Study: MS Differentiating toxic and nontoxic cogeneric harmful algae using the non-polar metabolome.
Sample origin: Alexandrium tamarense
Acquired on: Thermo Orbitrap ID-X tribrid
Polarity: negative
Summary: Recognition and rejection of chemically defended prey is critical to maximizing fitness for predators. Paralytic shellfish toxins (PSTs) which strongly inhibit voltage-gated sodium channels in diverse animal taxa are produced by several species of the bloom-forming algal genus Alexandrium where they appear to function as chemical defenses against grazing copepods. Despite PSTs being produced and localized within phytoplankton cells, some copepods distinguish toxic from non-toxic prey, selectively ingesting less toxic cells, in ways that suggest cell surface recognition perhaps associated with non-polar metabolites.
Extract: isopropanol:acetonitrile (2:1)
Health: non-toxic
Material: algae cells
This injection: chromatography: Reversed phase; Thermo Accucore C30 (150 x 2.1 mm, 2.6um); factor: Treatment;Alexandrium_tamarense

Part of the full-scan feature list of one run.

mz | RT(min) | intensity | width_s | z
572.271 | 1.43 | 5.3e5 | 9 | -
309.174 | 1.43 | 5.1e5 | 3 | -
821.452 | 1.44 | 7.2e5 | 5 | 1
158.975 | 1.46 | 1.2e6 | 11 | -
478.272 | 1.49 | 8.2e5 | 9 | 1
612.953 | 1.50 | 5.4e5 | 8 | 1
745.365 | 1.51 | 1.3e6 | 9 | 1
309.174 | 1.52 | 6.1e5 | 6 | 1
823.467 | 1.52 | 5.9e5 | 7 | 1
311.169 | 1.53 | 8.2e6 | 10 | 1
420.229 | 1.53 | 1.1e6 | 8 | 1
547.269 | 1.53 | 9.7e5 | 8 | -
557.296 | 1.54 | 2.1e7 | 8 | 1
671.274 | 1.54 | 1.3e6 | 7 | 1
289.181 | 1.54 | 6.8e5 | 7 | 1
625.284 | 1.55 | 2.6e6 | 7 | 1
506.334 | 1.58 | 1.7e7 | 7 | 1
542.747 | 1.58 | 4.2e6 | 6 | 1
540.749 | 1.58 | 2.8e6 | 6 | 1
538.751 | 1.58 | 7.1e5 | 7 | 1
546.743 | 1.58 | 6.0e5 | 7 | -
446.313 | 1.58 | 4.6e5 | 7 | 1
627.284 | 1.59 | 7.7e5 | 8 | 1
343.227 | 1.59 | 5.8e5 | 9 | 1
383.223 | 1.64 | 1.1e6 | 7 | 1
421.227 | 1.65 | 6.9e5 | 9 | 1
662.950 | 1.69 | 2.1e6 | 5 | 1
788.975 | 1.71 | 6.1e5 | 4 | 1
606.364 | 1.72 | 3.7e7 | 7 | 1
448.261 | 1.72 | 1.1e7 | 6 | 1
1167.732 | 1.72 | 1.0e6 | 6 | 1
293.180 | 1.72 | 8.5e5 | 6 | 1
674.352 | 1.72 | 5.3e5 | 8 | 1
583.312 | 1.73 | 3.4e6 | 7 | 1
365.248 | 1.73 | 1.8e6 | 6 | 1
546.345 | 1.73 | 4.9e5 | 7 | 1
562.253 | 1.74 | 1.0e6 | 7 | 1
325.184 | 1.75 | 7.9e6 | 8 | 1
666.386 | 1.76 | 5.8e5 | 7 | 1
559.312 | 1.76 | 4.7e5 | 7 | 1
577.301 | 1.77 | 4.9e5 | 7 | 1
712.947 | 1.78 | 8.3e5 | 9 | 1
691.349 | 1.79 | 5.5e5 | 10 | -
509.298 | 1.80 | 2.7e6 | 6 | 1
507.274 | 1.85 | 5.5e5 | 6 | 1
564.375 | 1.85 | 5.1e5 | 5 | 1
685.179 | 1.86 | 2.7e6 | 6 | 1
555.284 | 1.86 | 9.3e5 | 6 | 1
340.203 | 1.86 | 5.3e5 | 4 | 1
353.212 | 1.87 | 3.6e6 | 5 | 1
158.975 | 1.89 | 1.6e6 | 13 | -
609.327 | 1.90 | 9.6e5 | 6 | 1
427.286 | 1.92 | 2.2e6 | 5 | 1
337.205 | 1.93 | 1.3e6 | 4 | 1
963.386 | 1.93 | 6.3e5 | 3 | 1
339.199 | 1.94 | 1.6e7 | 4 | 1
711.399 | 1.94 | 5.1e6 | 4 | 1
821.436 | 1.94 | 4.3e6 | 7 | 1
307.195 | 1.94 | 7.9e5 | 5 | 1
341.212 | 1.95 | 2.3e6 | 4 | 1
669.184 | 1.96 | 1.1e7 | 6 | 1
672.185 | 1.96 | 5.5e5 | 4 | 1
1158.552 | 1.97 | 4.9e5 | 3 | 1
381.243 | 1.98 | 1.2e6 | 5 | 1
367.228 | 1.99 | 3.3e6 | 4 | 1
588.375 | 1.99 | 4.8e5 | 4 | 1
509.290 | 2.00 | 6.1e5 | 5 | 1
534.366 | 2.01 | 6.9e7 | 5 | 1
369.243 | 2.01 | 4.0e6 | 4 | 1
1023.732 | 2.01 | 3.1e6 | 4 | 1
474.344 | 2.01 | 1.8e6 | 5 | 1
762.944 | 2.01 | 1.4e6 | 7 | 1
1164.721 | 2.01 | 1.0e6 | 5 | 1
602.352 | 2.01 | 6.3e5 | 7 | 1
524.337 | 2.02 | 5.5e5 | 5 | 1
709.384 | 2.03 | 2.2e6 | 6 | 1
720.400 | 2.03 | 8.8e5 | 4 | 1
594.385 | 2.04 | 1.2e6 | 4 | 1
505.303 | 2.06 | 8.7e5 | 4 | 1
383.328 | 2.07 | 5.0e5 | 4 | 1
789.331 | 2.08 | 9.4e5 | 4 | 1
683.199 | 2.08 | 5.2e5 | 4 | 1
675.354 | 2.09 | 7.8e6 | 5 | 1
473.283 | 2.09 | 4.5e6 | 4 | 1
655.205 | 2.09 | 1.9e6 | 4 | 1
699.194 | 2.10 | 7.0e5 | 4 | 1
351.221 | 2.10 | 4.9e5 | 3 | -
639.173 | 2.11 | 6.7e6 | 4 | 1
685.179 | 2.11 | 3.2e6 | 4 | 1
611.469 | 2.11 | 7.9e5 | 3 | 1
321.210 | 2.11 | 7.7e5 | 3 | 1
497.328 | 2.11 | 5.9e5 | 4 | 1
879.478 | 2.12 | 7.7e5 | 6 | 1
847.488 | 2.12 | 3.9e6 | 5 | 1
685.215 | 2.12 | 6.9e5 | 3 | 1
812.941 | 2.13 | 1.4e6 | 6 | 1
684.433 | 2.13 | 1.2e6 | 4 | 1
854.542 | 2.13 | 6.6e5 | 4 | 1
397.275 | 2.15 | 2.3e7 | 4 | 1
833.437 | 2.15 | 1.4e6 | 4 | 1
1005.507 | 2.15 | 4.9e5 | 7 | 1
720.352 | 2.16 | 5.8e5 | 4 | 1
835.452 | 2.17 | 4.4e7 | 4 | 1
681.296 | 2.17 | 6.4e5 | 3 | 1
747.367 | 2.18 | 7.4e5 | 6 | 2
170.833 | 2.18 | 4.9e5 | 3 | -
1283.546 | 2.18 | 4.7e5 | 3 | 1
537.329 | 2.19 | 1.2e6 | 4 | 1
861.467 | 2.19 | 9.5e5 | 8 | 1
656.190 | 2.19 | 5.6e5 | 4 | 1
1262.384 | 2.19 | 4.9e5 | 3 | 1
653.189 | 2.20 | 1.2e7 | 4 | 1
1007.523 | 2.20 | 4.6e6 | 6 | 1
991.528 | 2.20 | 3.7e6 | 8 | 1
989.512 | 2.20 | 2.5e6 | 4 | 1
667.168 | 2.20 | 2.0e6 | 4 | 1
755.426 | 2.20 | 8.5e5 | 3 | 1
961.517 | 2.20 | 6.1e5 | 4 | 1
369.207 | 2.20 | 5.9e5 | 3 | 1
849.468 | 2.21 | 9.8e5 | 6 | 1
881.494 | 2.21 | 7.2e5 | 3 | 1
560.380 | 2.21 | 4.9e5 | 3 | 1
686.427 | 2.22 | 2.3e6 | 4 | 1
339.232 | 2.23 | 7.5e6 | 3 | 1
803.426 | 2.23 | 1.4e6 | 4 | 1
707.388 | 2.23 | 6.3e5 | 3 | 2
862.938 | 2.24 | 3.1e6 | 4 | 1
747.289 | 2.24 | 5.4e5 | 4 | 1
816.512 | 2.24 | 1.4e6 | 4 | 1
711.231 | 2.24 | 1.1e6 | 3 | 1
818.543 | 2.24 | 8.7e5 | 3 | 1
727.226 | 2.24 | 4.9e5 | 3 | 1
843.454 | 2.25 | 3.8e6 | 6 | 1
825.444 | 2.25 | 1.7e6 | 4 | 1
703.145 | 2.26 | 1.6e6 | 4 | 1
882.574 | 2.26 | 1.0e6 | 3 | 1
914.564 | 2.27 | 4.6e6 | 3 | 1
720.490 | 2.27 | 4.8e5 | 4 | 1
784.522 | 2.28 | 6.7e5 | 4 | 1
845.470 | 2.30 | 4.4e6 | 6 | 1
827.459 | 2.30 | 3.8e6 | 7 | 1
829.475 | 2.30 | 3.5e6 | 5 | 1
816.527 | 2.30 | 5.1e5 | 3 | 1
1019.559 | 2.31 | 9.4e5 | 9 | 1
1017.544 | 2.31 | 5.0e5 | 5 | 1
562.395 | 2.32 | 5.1e6 | 3 | 1
327.233 | 2.32 | 2.2e6 | 4 | 1
365.248 | 2.32 | 1.8e6 | 3 | 1
1035.554 | 2.32 | 1.1e6 | 8 | 1
447.297 | 2.32 | 6.1e5 | 4 | 1
425.306 | 2.32 | 5.5e5 | 3 | 1
863.483 | 2.33 | 4.5e6 | 9 | 1
912.935 | 2.33 | 1.7e6 | 8 | 1
427.158 | 2.33 | 7.2e5 | 4 | 1
962.932 | 2.34 | 1.1e6 | 5 | 1
352.285 | 2.34 | 5.5e5 | 6 | 1
1037.567 | 2.36 | 1.6e6 | 3 | 1
894.541 | 2.36 | 7.7e5 | 10 | 1
954.632 | 2.36 | 5.6e5 | 4 | 1
1002.617 | 2.36 | 6.5e5 | 4 | 1
923.589 | 2.37 | 5.1e6 | 3 | 1
913.561 | 2.37 | 1.8e6 | 3 | -
940.580 | 2.37 | 5.7e5 | 4 | 1
367.264 | 2.38 | 4.9e7 | 3 | 1
871.485 | 2.38 | 7.2e5 | 8 | 1
687.393 | 2.38 | 4.7e5 | 3 | 1
729.365 | 2.39 | 1.9e7 | 3 | 1
829.475 | 2.39 | 2.1e6 | 3 | -
939.536 | 2.39 | 1.9e6 | 4 | 1
853.477 | 2.39 | 1.4e6 | 4 | 1
826.445 | 2.39 | 8.0e5 | 3 | 1
969.504 | 2.39 | 6.3e5 | 4 | 1
667.533 | 2.40 | 8.0e7 | 3 | 1
666.536 | 2.40 | 1.9e7 | 4 | -
942.595 | 2.40 | 8.6e6 | 3 | 1
953.509 | 2.40 | 2.8e6 | 4 | 1
842.491 | 2.40 | 2.1e6 | 3 | 1
375.275 | 2.40 | 1.8e6 | 4 | 1
365.246 | 2.40 | 1.6e6 | 4 | 1
313.239 | 2.40 | 1.3e6 | 3 | 1
457.317 | 2.40 | 7.7e5 | 3 | 1
757.420 | 2.40 | 7.5e5 | 3 | 1
891.515 | 2.40 | 6.8e5 | 6 | 1
876.585 | 2.40 | 6.8e5 | 4 | 1
922.529 | 2.40 | 5.8e5 | 5 | 1
693.389 | 2.41 | 9.9e6 | 3 | 1
429.195 | 2.41 | 3.9e6 | 4 | 1
724.459 | 2.41 | 1.4e6 | 4 | 1
873.501 | 2.41 | 9.3e5 | 5 | 1
1012.929 | 2.42 | 1.3e6 | 6 | 1
855.490 | 2.42 | 8.8e5 | 7 | 1
812.516 | 2.42 | 6.0e5 | 2 | 1
844.543 | 2.43 | 4.3e6 | 3 | 1
921.526 | 2.43 | 1.1e6 | 5 | -
379.158 | 2.43 | 7.1e5 | 3 | -
159.975 | 2.43 | 6.4e5 | 6 | -
158.975 | 2.44 | 5.1e6 | 6 | 1
962.932 | 2.45 | 1.2e6 | 6 | 1
949.537 | 2.45 | 1.1e6 | 3 | 1
810.501 | 2.45 | 1.0e6 | 3 | 1
746.470 | 2.45 | 7.3e5 | 3 | 1
857.506 | 2.45 | 7.0e5 | 6 | -
959.566 | 2.45 | 6.0e5 | 3 | 1
811.488 | 2.46 | 3.5e6 | 3 | 1
825.443 | 2.47 | 5.4e5 | 4 | -
877.499 | 2.48 | 8.7e5 | 4 | 1
948.585 | 2.48 | 9.2e5 | 7 | 1
932.590 | 2.49 | 1.0e6 | 6 | 1
842.422 | 2.49 | 6.6e5 | 3 | 1
1062.926 | 2.50 | 7.7e5 | 8 | 1
848.553 | 2.50 | 6.6e5 | 6 | 1
808.478 | 2.50 | 6.4e5 | 3 | 1
845.471 | 2.50 | 4.7e5 | 4 | 1
832.558 | 2.51 | 8.5e5 | 6 | 1
765.435 | 2.52 | 2.6e6 | 3 | 1
808.501 | 2.54 | 6.0e5 | 3 | 1
915.576 | 2.55 | 1.5e6 | 4 | 1
839.564 | 2.55 | 6.3e5 | 4 | 1
1075.560 | 2.55 | 5.5e5 | 3 | 1
855.595 | 2.55 | 5.3e5 | 4 | 1
695.404 | 2.57 | 6.6e6 | 3 | 1
949.518 | 2.57 | 5.3e5 | 4 | 1
783.436 | 2.58 | 3.2e6 | 4 | 1
973.516 | 2.59 | 7.5e7 | 4 | 1
1087.495 | 2.59 | 5.3e5 | 3 | 1
757.420 | 2.60 | 8.5e6 | 3 | 1
1041.505 | 2.60 | 1.6e6 | 4 | 1
1902.036 | 2.60 | 8.5e5 | 3 | 1
963.489 | 2.60 | 7.8e5 | 4 | 1
872.533 | 2.60 | 4.9e5 | 4 | 1
1112.923 | 2.61 | 6.7e5 | 3 | 1
870.522 | 2.62 | 2.8e6 | 3 | 1
385.343 | 2.62 | 1.6e6 | 3 | 1
963.534 | 2.63 | 1.7e6 | 3 | 1
355.158 | 2.63 | 5.8e5 | 2 | -
698.467 | 2.64 | 1.3e6 | 3 | 1
1089.511 | 2.65 | 1.0e6 | 5 | -
975.531 | 2.66 | 2.6e8 | 5 | 1
1860.063 | 2.66 | 1.6e6 | 5 | -
1906.069 | 2.67 | 4.8e6 | 5 | 1
965.505 | 2.68 | 2.3e6 | 5 | 1
929.528 | 2.68 | 1.4e6 | 5 | 1
1090.514 | 2.68 | 7.5e5 | 4 | -
992.522 | 2.68 | 4.9e5 | 4 | 1
759.436 | 2.69 | 3.6e7 | 4 | 1
1861.067 | 2.69 | 2.0e6 | 5 | 1
1043.520 | 2.69 | 1.6e6 | 7 | 1
883.468 | 2.69 | 1.3e6 | 3 | 1
1689.972 | 2.69 | 1.0e6 | 4 | 1
465.305 | 2.70 | 5.4e5 | 3 | 1
1022.658 | 2.72 | 9.6e5 | 3 | 1
481.354 | 2.72 | 6.3e5 | 3 | 1
1303.670 | 2.72 | 4.7e5 | 3 | 1
723.595 | 2.73 | 1.5e7 | 2 | 1
722.599 | 2.73 | 4.0e6 | 2 | -
158.975 | 2.73 | 2.9e6 | 4 | 1
457.227 | 2.73 | 1.2e6 | 3 | -
393.278 | 2.73 | 9.0e5 | 3 | -
732.434 | 2.73 | 8.7e5 | 3 | 1
836.509 | 2.73 | 5.9e5 | 3 | 1
433.333 | 2.73 | 5.1e5 | 2 | 1
841.579 | 2.73 | 5.0e5 | 2 | 1
683.428 | 2.73 | 4.9e5 | 3 | 1
799.465 | 2.74 | 3.6e6 | 3 | 1
403.307 | 2.74 | 1.8e6 | 3 | 1
699.423 | 2.74 | 7.0e5 | 4 | 1
785.452 | 2.74 | 7.0e5 | 3 | 1
1742.000 | 2.74 | 5.4e5 | 3 | 1
801.436 | 2.75 | 4.4e6 | 4 | 1
407.296 | 2.75 | 2.9e6 | 2 | 1
885.483 | 2.75 | 1.3e6 | 4 | 1
876.585 | 2.75 | 9.7e5 | 7 | -
1131.754 | 2.75 | 4.8e5 | 2 | 1
828.454 | 2.76 | 1.3e6 | 4 | 1
1173.762 | 2.76 | 1.0e6 | 4 | 1
787.465 | 2.76 | 7.6e5 | 4 | 1
811.464 | 2.78 | 3.9e8 | 4 | 1
1577.930 | 2.78 | 1.2e7 | 3 | 1
1001.548 | 2.78 | 7.4e6 | 4 | 1
925.442 | 2.78 | 3.4e6 | 5 | 1
1768.015 | 2.78 | 6.6e5 | 3 | 1
1531.925 | 2.78 | 5.8e5 | 3 | 1
765.459 | 2.79 | 1.1e6 | 4 | 1
879.451 | 2.81 | 6.7e6 | 4 | 1
735.436 | 2.81 | 6.6e5 | 4 | 1
657.412 | 2.82 | 1.2e6 | 4 | 1
860.590 | 2.82 | 8.8e5 | 7 | 1
977.549 | 2.83 | 1.6e6 | 3 | 1
862.548 | 2.83 | 1.5e6 | 3 | 1
715.418 | 2.83 | 5.1e5 | 4 | 1
801.481 | 2.84 | 2.9e6 | 3 | 1
813.480 | 2.87 | 3.7e8 | 5 | 1
1003.564 | 2.87 | 7.9e7 | 5 | 1
1581.962 | 2.87 | 9.0e6 | 4 | 1
1772.047 | 2.87 | 4.0e6 | 4 | 1
803.452 | 2.87 | 2.6e6 | 6 | -
767.475 | 2.87 | 8.0e5 | 4 | 1
911.499 | 2.88 | 5.6e5 | 4 | -
1962.130 | 2.88 | 5.1e5 | 4 | 1
173.436 | 2.88 | 4.9e5 | 4 | -
927.458 | 2.90 | 5.0e6 | 6 | 1
681.412 | 2.90 | 4.5e6 | 3 | 1
1015.564 | 2.90 | 1.6e6 | 4 | 1
804.455 | 2.90 | 1.2e6 | 6 | 1
830.470 | 2.90 | 1.1e6 | 6 | 1
805.449 | 2.90 | 8.5e5 | 6 | -
680.511 | 2.90 | 6.0e5 | 3 | 1
881.467 | 2.91 | 7.5e6 | 6 | 1
637.386 | 2.91 | 7.4e5 | 4 | 1
761.488 | 2.91 | 6.8e5 | 4 | 1
950.600 | 2.91 | 5.0e5 | 4 | 1
580.339 | 2.91 | 4.8e5 | 3 | 1
1027.564 | 2.92 | 4.9e5 | 4 | 1
761.452 | 2.93 | 1.4e6 | 4 | 1
625.385 | 2.93 | 1.1e6 | 3 | 1
1071.552 | 2.93 | 5.5e5 | 8 | -
889.536 | 2.93 | 5.1e5 | 4 | 1
979.564 | 2.94 | 2.7e6 | 4 | 1
787.467 | 2.94 | 9.2e5 | 3 | 1
864.563 | 2.95 | 3.5e6 | 3 | 1
823.569 | 2.95 | 7.4e5 | 3 | 1
413.375 | 2.96 | 4.0e6 | 4 | 1
158.975 | 2.96 | 1.2e6 | 4 | -
806.564 | 2.96 | 1.0e6 | 3 | 1
815.496 | 2.97 | 4.3e6 | 3 | 1
1255.670 | 2.97 | 1.1e6 | 4 | 1
853.579 | 2.97 | 9.3e5 | 4 | 1
789.495 | 2.97 | 6.1e5 | 6 | 1
907.483 | 2.98 | 2.3e6 | 6 | 1
665.417 | 2.98 | 2.2e6 | 3 | 1
953.473 | 2.99 | 1.1e6 | 3 | 1
696.506 | 2.99 | 4.8e5 | 4 | -
829.468 | 3.00 | 1.2e6 | 4 | 1
839.495 | 3.01 | 1.0e8 | 4 | 1
1633.992 | 3.01 | 1.7e6 | 3 | 1
1029.580 | 3.01 | 1.4e6 | 4 | 1
1631.981 | 3.01 | 7.4e5 | 3 | 1
837.483 | 3.02 | 2.4e7 | 3 | 1
937.514 | 3.02 | 2.1e7 | 4 | 1
564.344 | 3.02 | 1.1e6 | 4 | 1
1732.014 | 3.02 | 5.4e5 | 3 | 1
851.495 | 3.03 | 1.1e6 | 4 | 1
976.616 | 3.05 | 1.6e7 | 4 | 1
737.452 | 3.05 | 1.8e6 | 4 | 1
811.467 | 3.06 | 1.0e6 | 4 | 1
1005.580 | 3.06 | 5.5e5 | 5 | 1
837.585 | 3.07 | 1.1e6 | 4 | 1
890.579 | 3.07 | 4.2e6 | 3 | 1
802.548 | 3.07 | 4.8e5 | 3 | 1
815.496 | 3.08 | 4.6e6 | 4 | 1
1093.617 | 3.08 | 3.2e6 | 3 | 1
505.333 | 3.08 | 4.7e5 | 4 | 1
746.542 | 3.09 | 9.2e6 | 4 | 1
678.495 | 3.09 | 1.3e6 | 3 | 1
816.481 | 3.09 | 9.7e5 | 3 | 1
955.489 | 3.10 | 6.4e5 | 5 | 1
909.499 | 3.11 | 5.4e6 | 4 | 1
682.526 | 3.11 | 8.8e5 | 4 | 1
831.483 | 3.11 | 6.7e5 | 5 | 1
841.511 | 3.12 | 9.2e7 | 4 | 1
876.584 | 3.12 | 2.0e7 | 4 | 1
1638.025 | 3.12 | 1.2e6 | 3 | 1
1673.099 | 3.12 | 8.4e5 | 3 | 1
790.548 | 3.12 | 5.1e5 | 4 | 1
866.579 | 3.15 | 3.7e6 | 4 | 1
853.511 | 3.15 | 1.0e6 | 4 | 1
939.530 | 3.16 | 6.8e5 | 4 | 1
813.483 | 3.17 | 4.1e6 | 4 | 1
865.511 | 3.17 | 1.7e6 | 4 | 1
766.547 | 3.17 | 1.0e6 | 4 | 1
763.467 | 3.19 | 4.1e7 | 3 | 1
1535.981 | 3.19 | 4.7e5 | 3 | 1
817.511 | 3.19 | 2.8e7 | 3 | 1
1143.633 | 3.19 | 5.1e5 | 4 | 1
885.499 | 3.20 | 5.7e5 | 3 | 1
766.483 | 3.20 | 5.3e5 | 3 | 1
1043.601 | 3.21 | 1.0e6 | 4 | 1
765.480 | 3.21 | 6.7e5 | 3 | -
877.216 | 3.21 | 4.8e5 | 4 | 1
984.582 | 3.23 | 5.0e5 | 5 | 1
916.594 | 3.24 | 8.6e7 | 4 | 1
1788.193 | 3.24 | 2.4e6 | 3 | 1
837.516 | 3.24 | 1.9e6 | 4 | 1
906.567 | 3.24 | 4.7e5 | 4 | 1
931.563 | 3.25 | 1.2e6 | 3 | 1
1688.161 | 3.27 | 1.7e6 | 3 | 1
816.563 | 3.30 | 1.1e8 | 5 | 1
1588.130 | 3.30 | 4.6e6 | 4 | 1
867.527 | 3.30 | 2.4e6 | 5 | 1
806.536 | 3.30 | 5.7e5 | 5 | 1
716.532 | 3.32 | 5.6e5 | 5 | 1
884.551 | 3.33 | 8.1e5 | 6 | 1
680.511 | 3.34 | 7.8e5 | 4 | 1
853.580 | 3.34 | 6.0e5 | 4 | 1
767.495 | 3.35 | 1.8e6 | 4 | 1
717.471 | 3.36 | 8.0e5 | 4 | 1
843.527 | 3.36 | 6.3e5 | 6 | 1
815.499 | 3.37 | 2.8e6 | 4 | 1
955.564 | 3.37 | 4.7e5 | 5 | 1
1095.633 | 3.38 | 6.0e5 | 4 | 1
